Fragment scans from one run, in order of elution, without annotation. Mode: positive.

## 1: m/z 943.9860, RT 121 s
943.986 <100.0>; 266.040 <33.0>; 588.043 <31.0>; 393.112 <26.6>; 796.064 <26.6>; 480.654 <25.6>; 412.966 <24.1>; 750.049 <24.1>; 396.973 <22.7>; 809.243 <20.7>

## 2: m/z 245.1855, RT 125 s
245.189 <100.0>; 86.096 <75.6>; 155.066 <45.7>; 211.134 <43.3>; 200.182 <42.5>; 209.042 <39.4>; 211.177 <31.5>; 209.145 <29.1>; 208.886 <26.0>; 225.988 <26.0>

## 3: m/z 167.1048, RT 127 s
167.107 <100.0>; 151.106 <50.7>; 149.966 <47.1>; 123.046 <44.8>; 109.099 <44.1>; 139.074 <41.9>; 109.026 <36.8>; 131.085 <36.8>; 150.023 <29.4>; 111.082 <27.9>

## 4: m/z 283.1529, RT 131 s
283.153 <100.0>; 89.058 <43.3>; 177.115 <42.7>; 205.128 <42.1>; 251.091 <41.0>; 281.114 <38.8>; 253.082 <37.6>; 223.089 <36.0>; 264.098 <32.6>; 243.116 <29.2>

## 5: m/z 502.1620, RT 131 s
127.092 <100.0>; 127.056 <98.7>; 465.199 <96.2>; 311.140 <93.5>; 140.070 <91.0>; 303.125 <88.5>; 201.111 <87.1>; 300.158 <83.3>; 130.101 <80.8>; 475.265 <79.4>

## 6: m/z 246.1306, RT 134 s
132.030 <100.0>; 229.096 <56.7>; 246.131 <54.0>; 86.094 <52.7>; 109.065 <49.3>; 133.027 <48.7>; 149.130 <48.0>; 173.115 <48.0>; 200.136 <44.0>; 197.052 <40.7>

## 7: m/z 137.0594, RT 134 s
137.060 <100.0>; 136.068 <14.2>; 137.146 <6.8>

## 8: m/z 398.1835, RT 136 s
167.070 <100.0>; 335.168 <56.4>; 398.186 <51.9>; 302.114 <48.9>; 291.107 <46.6>; 380.163 <44.4>; 228.078 <39.8>; 360.116 <39.1>; 184.077 <38.4>; 114.139 <37.6>

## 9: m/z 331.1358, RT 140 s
331.134 <100.0>; 137.058 <36.6>; 167.068 <22.4>; 149.057 <16.5>; 153.052 <6.9>; 183.109 <6.5>; 329.096 <6.3>; 139.135 <6.1>; 201.156 <6.0>; 239.100 <6.0>

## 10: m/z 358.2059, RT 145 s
341.174 <100.0>; 358.206 <79.0>; 133.085 <52.5>; 235.109 <50.8>; 163.075 <47.5>; 243.150 <36.5>; 225.074 <35.4>; 169.135 <34.8>; 263.046 <34.8>; 193.137 <33.7>

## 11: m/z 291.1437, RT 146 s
111.043 <100.0>; 160.059 <71.0>; 123.044 <47.2>; 116.075 <45.9>; 217.114 <43.4>; 191.109 <42.8>; 257.175 <42.1>; 237.103 <39.0>; 275.262 <38.4>; 287.078 <38.4>

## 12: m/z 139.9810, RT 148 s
116.966 <100.0>; 93.068 <34.1>; 139.984 <32.9>; 84.956 <32.3>; 95.085 <31.1>; 123.046 <19.8>

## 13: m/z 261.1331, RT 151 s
214.137 <100.0>; 210.153 <92.8>; 245.134 <89.2>; 101.041 <86.8>; 121.061 <74.7>; 225.143 <74.7>; 243.116 <73.5>; 141.102 <69.9>; 141.086 <67.5>; 209.025 <67.5>

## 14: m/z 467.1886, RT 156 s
467.195 <100.0>; 193.038 <14.1>; 331.148 <14.1>; 90.043 <13.5>; 101.904 <13.5>; 268.070 <13.3>; 395.239 <12.7>; 465.219 <12.7>; 225.145 <12.5>; 370.136 <12.1>

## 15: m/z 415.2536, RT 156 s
415.249 <100.0>; 133.082 <93.5>; 104.072 <72.2>; 216.117 <70.4>; 413.178 <64.8>; 190.126 <62.9>; 279.124 <57.4>; 101.063 <55.6>; 315.086 <55.6>; 408.180 <55.6>

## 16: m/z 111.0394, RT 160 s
96.008 <100.0>; 109.018 <93.3>; 79.017 <72.0>; 87.003 <70.7>; 99.013 <68.0>; 74.972 <58.6>; 111.040 <44.0>

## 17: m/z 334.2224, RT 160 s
215.127 <100.0>; 334.225 <49.9>; 149.055 <45.6>; 197.189 <26.3>; 122.080 <22.6>; 125.098 <20.8>; 297.127 <20.5>; 105.040 <20.2>; 150.059 <19.9>; 332.194 <19.6>

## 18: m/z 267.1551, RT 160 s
267.156 <100.0>; 151.038 <57.7>; 97.066 <53.7>; 180.982 <53.7>; 231.096 <52.8>; 133.082 <46.3>; 209.110 <46.3>; 99.078 <45.5>; 250.143 <43.1>; 115.075 <42.3>

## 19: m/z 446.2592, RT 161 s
133.089 <100.0>; 429.228 <86.0>; 430.235 <80.1>; 265.143 <66.2>; 129.108 <53.7>; 429.287 <52.9>; 158.118 <50.0>; 235.106 <47.1>; 121.038 <46.3>; 406.050 <46.3>

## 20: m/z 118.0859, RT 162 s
118.085 <100.0>; 117.966 <23.3>; 118.318 <17.9>; 116.964 <17.5>

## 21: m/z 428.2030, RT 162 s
428.201 <100.0>; 184.074 <56.2>; 176.071 <38.9>; 215.135 <37.0>; 153.094 <34.6>; 365.132 <33.6>; 209.128 <33.2>; 412.727 <31.7>; 222.116 <31.2>; 132.052 <30.8>

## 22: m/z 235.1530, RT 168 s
217.106 <100.0>; 173.080 <62.6>; 155.066 <42.9>; 189.086 <27.2>; 111.042 <23.1>; 174.083 <21.3>; 218.111 <19.9>; 219.155 <18.9>; 214.087 <18.5>; 125.095 <16.4>

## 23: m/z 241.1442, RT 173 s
165.067 <100.0>; 194.103 <97.0>; 230.061 <97.0>; 207.098 <87.9>; 225.155 <87.9>; 143.107 <86.4>; 100.046 <84.9>; 120.083 <78.8>; 109.063 <77.3>; 179.102 <75.8>

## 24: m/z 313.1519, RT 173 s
120.081 <100.0>; 279.184 <77.5>; 123.083 <66.7>; 294.147 <62.5>; 237.098 <60.8>; 89.080 <59.2>; 241.081 <57.5>; 230.106 <56.7>; 274.145 <55.0>; 119.059 <54.2>

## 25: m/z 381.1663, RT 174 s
381.168 <100.0>; 345.143 <55.8>; 363.158 <43.3>; 346.141 <42.3>; 379.163 <38.9>; 166.157 <33.6>; 133.105 <31.7>; 168.079 <30.8>; 263.046 <30.8>; 87.101 <30.3>

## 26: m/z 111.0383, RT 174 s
105.014 <100.0>; 79.021 <93.7>; 87.000 <87.3>; 91.027 <81.0>

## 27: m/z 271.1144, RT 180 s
271.112 <100.0>; 135.112 <36.0>; 179.073 <34.6>; 203.058 <31.8>; 231.120 <31.8>; 197.074 <30.8>; 212.134 <29.0>; 262.166 <27.1>; 103.035 <26.2>; 216.093 <26.2>

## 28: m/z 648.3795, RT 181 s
648.383 <100.0>; 631.369 <57.3>; 351.188 <51.3>; 221.128 <34.7>; 89.061 <32.7>; 331.187 <32.2>; 473.225 <32.2>; 252.100 <31.7>; 449.209 <31.2>; 631.363 <29.6>

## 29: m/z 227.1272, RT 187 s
209.157 <100.0>; 227.124 <98.7>; 97.100 <66.7>; 177.054 <49.0>; 137.095 <45.9>; 149.058 <42.8>; 99.078 <42.1>; 107.081 <41.5>; 208.140 <41.5>; 173.127 <38.4>

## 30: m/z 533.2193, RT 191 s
533.218 <100.0>; 211.097 <13.9>; 367.411 <8.8>; 311.131 <8.7>; 273.099 <8.1>; 275.103 <8.1>; 275.189 <7.9>; 371.189 <7.9>; 105.067 <7.8>; 103.075 <7.5>

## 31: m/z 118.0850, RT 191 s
118.085 <100.0>; 108.024 <31.3>

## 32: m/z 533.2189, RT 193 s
533.222 <100.0>; 437.747 <38.5>; 317.125 <38.0>; 128.066 <37.4>; 152.075 <37.4>; 235.090 <36.9>; 137.067 <36.4>; 191.076 <36.4>; 232.119 <35.8>; 434.223 <35.8>

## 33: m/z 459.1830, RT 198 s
459.180 <100.0>; 450.651 <9.3>; 177.136 <8.8>; 248.123 <8.4>; 127.119 <8.3>; 427.225 <8.1>; 410.730 <7.8>; 183.056 <7.6>; 286.146 <7.6>; 439.728 <7.6>

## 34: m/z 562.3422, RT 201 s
545.310 <100.0>; 553.813 <81.1>; 556.302 <75.1>; 177.109 <68.7>; 553.843 <56.2>; 560.298 <55.0>; 205.083 <49.1>; 313.180 <39.6>; 338.192 <39.6>; 467.238 <39.1>

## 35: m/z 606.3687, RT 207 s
597.858 <100.0>; 589.333 <55.6>; 598.358 <45.2>; 600.826 <37.5>; 166.103 <32.6>; 478.786 <32.2>; 338.206 <28.3>; 437.240 <28.3>; 589.857 <28.0>; 386.038 <27.6>

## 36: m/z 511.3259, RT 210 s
133.084 <100.0>; 494.297 <52.3>; 502.817 <39.9>; 503.310 <33.6>; 124.083 <29.4>; 89.058 <28.1>; 503.821 <22.5>; 505.795 <20.0>; 353.216 <16.4>; 155.098 <16.2>

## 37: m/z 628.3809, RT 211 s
619.871 <100.0>; 209.079 <85.2>; 153.060 <63.5>; 305.204 <62.6>; 620.865 <60.0>; 121.028 <59.1>; 256.121 <59.1>; 243.116 <58.3>; 311.136 <58.3>; 126.043 <56.5>

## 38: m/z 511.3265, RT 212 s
133.085 <100.0>; 502.818 <80.5>; 89.061 <71.2>; 115.073 <53.7>; 494.803 <45.4>; 503.334 <42.9>; 265.171 <41.9>; 483.867 <36.6>; 243.150 <36.1>; 266.176 <36.1>

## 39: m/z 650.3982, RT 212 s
133.086 <100.0>; 352.245 <91.8>; 634.385 <81.8>; 352.174 <74.6>; 338.100 <70.0>; 641.909 <65.5>; 594.166 <63.6>; 285.111 <62.7>; 277.105 <60.9>; 334.280 <60.0>

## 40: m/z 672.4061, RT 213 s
655.386 <100.0>; 664.890 <98.3>; 133.086 <86.1>; 664.395 <84.4>; 663.890 <63.9>; 212.085 <59.8>; 298.133 <59.8>; 422.138 <59.0>; 113.060 <56.5>; 156.127 <53.3>

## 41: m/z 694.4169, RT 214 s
694.422 <100.0>; 685.903 <92.5>; 133.082 <71.3>; 678.384 <61.0>; 177.116 <56.3>; 677.406 <37.1>; 157.088 <35.7>; 334.186 <34.3>; 178.113 <32.4>; 266.079 <32.4>

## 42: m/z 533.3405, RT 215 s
177.111 <100.0>; 524.837 <56.8>; 133.083 <51.1>; 525.334 <47.1>; 89.059 <46.3>; 315.019 <39.6>; 199.121 <36.1>; 221.160 <32.6>; 421.186 <31.7>; 166.088 <31.3>

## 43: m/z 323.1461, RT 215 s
323.143 <100.0>; 306.198 <99.1>; 138.009 <69.6>; 206.109 <61.7>; 209.162 <57.4>; 227.088 <57.4>; 201.125 <54.8>; 321.167 <54.8>; 120.840 <53.9>; 175.084 <53.9>

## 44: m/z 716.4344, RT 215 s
199.061 <100.0>; 699.413 <98.0>; 707.923 <96.8>; 708.400 <88.3>; 133.086 <86.4>; 89.061 <73.4>; 177.117 <72.1>; 181.048 <71.4>; 708.443 <58.4>; 710.892 <52.6>

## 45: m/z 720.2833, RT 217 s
181.048 <100.0>; 343.100 <52.0>; 326.095 <36.0>; 710.383 <24.3>; 207.077 <22.2>; 135.096 <18.5>; 283.171 <18.3>; 344.119 <17.7>; 716.950 <17.7>; 189.092 <17.5>

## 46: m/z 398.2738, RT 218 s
398.274 <100.0>; 103.074 <23.2>; 133.084 <18.3>; 173.118 <17.1>; 129.088 <16.4>; 147.103 <13.9>; 217.143 <12.9>; 235.158 <11.2>; 219.072 <10.6>; 345.237 <10.1>

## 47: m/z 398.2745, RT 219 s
133.086 <100.0>; 398.272 <97.6>; 147.100 <79.2>; 337.092 <68.0>; 213.114 <61.6>; 156.095 <60.8>; 184.138 <59.2>; 169.086 <57.6>; 217.111 <57.6>; 163.111 <56.8>

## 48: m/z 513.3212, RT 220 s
151.070 <100.0>; 353.167 <58.4>; 178.053 <53.9>; 104.993 <53.1>; 303.172 <50.8>; 496.316 <50.0>; 128.069 <49.2>; 381.202 <49.2>; 195.128 <47.7>; 315.167 <47.7>

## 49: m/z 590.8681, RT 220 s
133.085 <100.0>; 295.693 <78.0>; 177.109 <76.1>; 131.085 <72.5>; 199.134 <72.5>; 590.869 <71.6>; 265.168 <67.0>; 583.918 <67.0>; 146.095 <66.1>; 397.119 <64.2>

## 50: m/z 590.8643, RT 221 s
168.115 <100.0>; 221.137 <96.7>; 187.121 <72.7>; 243.153 <64.5>; 366.097 <59.5>; 102.067 <56.2>; 588.301 <55.4>; 118.089 <52.9>; 165.085 <52.9>; 337.936 <52.9>

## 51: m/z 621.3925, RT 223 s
621.388 <100.0>; 618.268 <98.3>; 619.266 <93.2>; 274.932 <63.6>; 133.084 <60.2>; 168.104 <60.2>; 254.159 <59.3>; 590.881 <57.6>; 111.078 <56.8>; 203.066 <56.8>

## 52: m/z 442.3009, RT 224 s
442.305 <100.0>; 129.094 <83.1>; 153.119 <62.2>; 111.045 <48.6>; 169.130 <48.0>; 426.265 <46.6>; 133.083 <45.9>; 405.258 <43.9>; 141.057 <42.6>; 137.095 <39.9>

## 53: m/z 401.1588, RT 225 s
383.153 <100.0>; 331.119 <61.8>; 217.088 <61.3>; 167.069 <55.0>; 291.097 <49.7>; 251.110 <47.1>; 351.127 <45.6>; 371.151 <44.0>; 247.078 <41.9>; 129.054 <41.4>

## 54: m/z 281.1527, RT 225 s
107.048 <100.0>; 281.154 <75.2>; 168.054 <70.1>; 220.936 <62.4>; 262.111 <59.8>; 247.141 <58.1>; 261.127 <58.1>; 226.104 <56.4>; 230.073 <52.1>; 236.177 <50.4>

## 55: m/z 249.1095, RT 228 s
130.967 <100.0>; 171.111 <95.1>; 231.145 <86.9>; 233.192 <70.5>; 139.109 <67.2>; 231.178 <67.2>

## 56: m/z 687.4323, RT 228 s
679.439 <100.0>; 687.428 <53.5>; 678.920 <52.1>; 138.051 <50.7>; 208.080 <50.0>; 209.116 <48.6>; 662.298 <48.6>; 121.082 <47.9>; 267.104 <46.5>; 499.714 <46.5>

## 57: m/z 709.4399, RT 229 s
133.086 <100.0>; 177.118 <93.3>; 249.116 <71.4>; 500.253 <65.5>; 701.403 <60.5>; 701.966 <60.5>; 144.083 <59.7>; 270.052 <58.8>; 485.201 <58.0>; 607.174 <57.1>

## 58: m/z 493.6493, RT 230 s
133.084 <100.0>; 177.111 <71.1>; 124.076 <69.9>; 80.054 <65.6>; 287.176 <54.0>; 181.106 <51.5>; 285.867 <47.2>; 89.059 <44.8>; 168.103 <44.8>; 210.124 <44.2>

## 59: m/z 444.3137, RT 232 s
224.034 <100.0>; 214.107 <97.6>; 232.107 <94.0>; 267.897 <91.6>; 411.242 <86.9>; 232.146 <80.9>; 147.106 <78.6>; 416.118 <78.6>; 183.096 <77.4>; 293.214 <77.4>

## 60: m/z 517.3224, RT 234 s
177.112 <100.0>; 133.088 <78.6>; 221.142 <52.7>; 497.212 <51.0>; 146.090 <49.0>; 89.058 <40.7>; 483.329 <32.1>; 181.063 <31.3>; 243.144 <30.9>; 298.153 <30.4>

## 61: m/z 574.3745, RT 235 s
243.157 <100.0>; 257.093 <66.4>; 99.078 <54.5>; 327.098 <51.5>; 532.012 <50.7>; 239.187 <49.2>; 265.155 <49.2>; 543.625 <49.2>; 141.086 <48.5>; 218.106 <48.5>

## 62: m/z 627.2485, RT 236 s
209.081 <100.0>; 323.094 <62.8>; 327.195 <62.8>; 625.316 <62.8>; 125.099 <60.6>; 221.081 <52.5>; 278.132 <51.1>; 172.962 <47.4>; 575.166 <45.3>; 127.040 <44.5>

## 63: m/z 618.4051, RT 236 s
173.110 <100.0>; 361.725 <83.0>; 562.361 <83.0>; 296.073 <81.8>; 314.078 <81.8>; 148.108 <75.0>; 200.100 <73.9>; 546.823 <73.9>; 388.123 <72.7>; 291.158 <70.4>

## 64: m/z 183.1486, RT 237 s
156.140 <100.0>; 177.983 <80.7>; 138.068 <66.7>; 160.966 <54.4>; 171.041 <54.4>; 113.967 <53.5>; 123.044 <52.6>; 98.972 <49.1>; 157.143 <49.1>; 159.971 <48.3>

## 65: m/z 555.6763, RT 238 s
89.057 <100.0>; 221.139 <82.1>; 553.307 <81.4>; 155.071 <78.6>; 177.111 <68.6>; 219.134 <65.7>; 146.095 <52.9>; 102.071 <52.1>; 214.096 <52.1>; 118.091 <51.4>

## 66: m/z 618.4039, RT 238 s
161.125 <100.0>; 542.476 <98.6>; 305.996 <90.2>; 312.182 <88.9>; 163.080 <87.5>; 221.084 <86.1>; 267.192 <84.7>; 147.099 <83.3>; 471.282 <83.3>; 99.059 <82.0>

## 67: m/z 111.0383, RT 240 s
79.021 <100.0>; 88.021 <87.8>; 97.026 <86.7>; 99.015 <71.1>; 99.993 <36.7>; 83.081 <27.8>

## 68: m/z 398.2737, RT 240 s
398.272 <100.0>; 103.074 <73.7>; 147.103 <46.1>; 119.085 <37.5>; 95.050 <31.0>; 191.148 <29.7>; 382.262 <28.9>; 355.004 <28.0>; 123.081 <27.1>; 293.204 <27.1>

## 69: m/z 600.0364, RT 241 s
133.083 <100.0>; 177.111 <82.7>; 186.121 <66.9>; 385.127 <66.9>; 312.143 <66.2>; 221.140 <58.3>; 124.082 <56.7>; 268.155 <56.7>; 133.066 <55.9>; 139.048 <55.9>

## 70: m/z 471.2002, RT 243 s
309.148 <100.0>; 133.089 <38.5>; 310.151 <30.0>; 155.101 <28.8>; 124.083 <25.6>; 146.099 <23.5>; 162.063 <22.1>; 183.056 <22.1>; 309.181 <21.5>; 142.088 <21.2>

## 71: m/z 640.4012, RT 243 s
133.086 <100.0>; 177.112 <81.5>; 637.224 <77.4>; 629.398 <68.5>; 417.161 <59.6>; 640.393 <58.2>; 215.145 <56.2>; 199.127 <52.7>; 317.696 <51.4>; 637.388 <51.4>

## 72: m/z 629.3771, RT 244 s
191.069 <100.0>; 221.137 <100.0>; 137.058 <95.0>; 209.077 <93.9>; 133.086 <86.9>; 357.118 <85.8>; 252.155 <83.8>; 195.069 <81.8>; 601.267 <80.8>; 417.150 <78.8>

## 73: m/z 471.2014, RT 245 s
309.153 <100.0>; 133.083 <63.6>; 161.069 <34.6>; 131.074 <32.5>; 311.149 <30.7>; 212.128 <29.4>; 291.158 <29.4>; 172.051 <29.0>; 199.118 <27.7>; 258.069 <27.7>

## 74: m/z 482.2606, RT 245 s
177.110 <100.0>; 447.225 <81.4>; 111.045 <80.1>; 157.085 <70.2>; 201.105 <64.9>; 448.228 <64.3>; 173.082 <60.9>; 188.057 <54.3>; 252.138 <50.3>; 243.147 <47.7>

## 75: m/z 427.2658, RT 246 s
427.265 <100.0>; 107.089 <21.6>; 147.087 <20.7>; 191.128 <20.5>; 144.081 <19.9>; 210.120 <19.9>; 163.112 <19.0>; 164.101 <19.0>; 393.238 <19.0>; 101.061 <18.8>

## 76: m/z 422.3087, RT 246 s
351.262 <100.0>; 277.212 <81.4>; 163.079 <67.7>; 241.194 <64.5>; 205.117 <57.3>; 151.119 <54.1>; 188.142 <53.2>; 261.156 <53.2>; 336.155 <53.2>; 239.162 <52.4>

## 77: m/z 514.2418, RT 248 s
219.078 <100.0>; 497.214 <87.6>; 498.225 <87.2>; 177.113 <82.4>; 134.088 <50.2>; 243.149 <48.9>; 89.057 <45.4>; 398.722 <38.3>; 124.076 <34.4>; 221.137 <33.9>

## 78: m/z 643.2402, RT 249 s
181.050 <100.0>; 167.074 <54.8>; 278.187 <51.8>; 628.411 <47.6>; 232.159 <47.0>; 177.112 <42.8>; 278.215 <42.8>; 297.090 <42.2>; 127.114 <41.0>; 191.068 <38.5>

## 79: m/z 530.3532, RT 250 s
530.349 <100.0>; 103.075 <86.4>; 124.085 <66.8>; 271.171 <40.2>; 147.072 <38.7>; 177.136 <35.7>; 199.092 <35.7>; 156.088 <34.2>; 102.065 <33.7>; 115.099 <33.2>

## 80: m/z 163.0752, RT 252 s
163.073 <100.0>; 105.034 <92.1>; 131.051 <52.9>; 105.057 <45.0>; 84.958 <40.0>; 115.054 <31.4>; 149.068 <28.6>; 115.840 <4.3>

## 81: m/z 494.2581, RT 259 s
477.236 <100.0>; 457.339 <82.9>; 441.262 <75.0>; 245.129 <46.0>; 203.160 <45.4>; 362.235 <44.7>; 157.122 <42.8>; 393.203 <42.8>; 210.106 <42.1>; 163.045 <40.1>

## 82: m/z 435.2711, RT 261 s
435.276 <100.0>; 197.111 <50.3>; 389.192 <48.9>; 433.218 <48.9>; 173.090 <47.4>; 132.100 <46.7>; 165.080 <46.0>; 397.222 <46.0>; 417.252 <46.0>; 111.076 <44.5>

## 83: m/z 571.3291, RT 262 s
89.058 <100.0>; 133.089 <74.6>; 124.080 <66.3>; 177.114 <64.2>; 221.131 <45.4>; 564.541 <39.6>; 300.178 <37.1>; 219.102 <35.0>; 155.073 <33.7>; 137.018 <33.3>

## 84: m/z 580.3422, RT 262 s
133.085 <100.0>; 199.122 <43.1>; 177.111 <40.9>; 102.069 <37.0>; 578.342 <33.3>; 580.346 <33.1>; 89.057 <32.8>; 221.135 <30.5>; 124.078 <27.7>; 295.943 <27.4>

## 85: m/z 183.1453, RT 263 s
183.148 <100.0>; 165.141 <37.8>; 167.052 <35.5>; 155.071 <34.9>; 100.072 <34.3>; 83.085 <33.1>; 159.967 <33.1>; 138.126 <30.2>; 141.956 <28.5>; 157.142 <25.6>

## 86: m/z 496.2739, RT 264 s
263.148 <100.0>; 217.107 <86.6>; 201.112 <78.8>; 157.087 <78.4>; 479.243 <57.8>; 434.207 <45.0>; 89.058 <36.9>; 391.194 <35.3>; 261.128 <34.4>; 111.042 <33.1>

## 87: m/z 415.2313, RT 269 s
415.228 <100.0>; 227.129 <40.2>; 398.265 <37.5>; 155.113 <30.9>; 182.062 <30.5>; 107.084 <29.7>; 95.050 <27.0>; 96.082 <26.6>; 233.779 <25.8>; 337.154 <25.8>

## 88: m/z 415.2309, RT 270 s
125.056 <100.0>; 379.246 <83.6>; 182.132 <66.4>; 111.086 <65.5>; 385.027 <61.2>; 260.110 <59.5>; 413.172 <57.8>; 415.230 <55.2>; 181.124 <52.6>; 283.084 <52.6>

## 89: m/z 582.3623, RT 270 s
133.085 <100.0>; 124.079 <64.7>; 177.109 <50.5>; 175.101 <40.2>; 580.338 <40.2>; 189.084 <39.7>; 545.773 <39.2>; 111.075 <38.7>; 140.070 <38.2>; 270.841 <37.7>

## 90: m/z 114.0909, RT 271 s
114.090 <100.0>; 113.063 <12.4>; 114.060 <11.2>; 114.128 <5.1>; 114.145 <3.4>

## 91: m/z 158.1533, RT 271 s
158.151 <100.0>; 95.085 <24.6>; 102.089 <24.2>; 80.093 <23.4>; 97.971 <21.7>; 135.952 <16.4>

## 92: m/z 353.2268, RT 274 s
353.227 <100.0>; 335.252 <49.3>; 217.126 <47.1>; 295.197 <47.1>; 337.212 <46.3>; 279.078 <43.4>; 154.001 <42.7>; 189.065 <41.2>; 253.073 <41.2>; 307.183 <39.0>

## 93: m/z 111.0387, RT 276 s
98.510 <100.0>; 99.530 <85.0>; 90.526 <49.2>; 99.015 <44.2>; 90.614 <20.0>

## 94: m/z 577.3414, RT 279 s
133.085 <100.0>; 177.112 <74.4>; 221.136 <56.9>; 89.059 <54.3>; 254.140 <37.0>; 124.077 <36.5>; 415.454 <36.5>; 246.145 <32.2>; 186.124 <30.9>; 155.096 <30.4>

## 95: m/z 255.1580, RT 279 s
255.155 <100.0>; 195.140 <98.3>; 163.074 <88.4>; 237.247 <75.2>; 107.092 <57.9>; 226.089 <52.1>; 222.093 <49.6>; 241.143 <48.8>; 177.165 <47.9>; 224.127 <47.1>

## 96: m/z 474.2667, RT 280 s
177.108 <100.0>; 155.096 <60.0>; 210.112 <54.6>; 124.078 <52.3>; 402.860 <52.3>; 457.250 <52.3>; 374.148 <50.0>; 165.129 <49.2>; 218.094 <46.9>; 199.123 <45.4>

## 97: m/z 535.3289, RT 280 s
212.128 <100.0>; 133.086 <97.9>; 177.116 <76.8>; 218.099 <59.9>; 89.060 <57.8>; 221.113 <54.9>; 279.816 <54.9>; 193.071 <54.2>; 155.091 <53.5>; 188.098 <52.8>

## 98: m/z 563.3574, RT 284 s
133.085 <100.0>; 199.123 <83.6>; 177.111 <79.5>; 124.079 <59.5>; 221.136 <55.5>; 80.055 <53.6>; 563.349 <46.4>; 457.973 <36.8>; 316.996 <36.4>; 89.058 <35.9>

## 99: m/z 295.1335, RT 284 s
211.077 <100.0>; 85.070 <33.2>; 114.054 <32.2>; 115.039 <30.7>; 129.065 <30.2>; 172.137 <29.2>; 119.078 <28.1>; 279.334 <26.6>; 277.221 <25.1>; 229.040 <21.6>

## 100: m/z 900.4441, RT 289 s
133.088 <100.0>; 897.351 <53.5>; 313.166 <44.8>; 115.924 <41.9>; 359.174 <40.8>; 343.845 <40.2>; 432.316 <40.2>; 885.440 <40.2>; 281.081 <38.5>; 836.046 <38.5>

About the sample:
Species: Homo sapiens
Mass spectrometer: maXis
Run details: method: C18 positive ESI, maXis Q-TOF; treatment: personal products resumed; clinical group: healthy; time: week 9; material: skin swab, Face
Dataset: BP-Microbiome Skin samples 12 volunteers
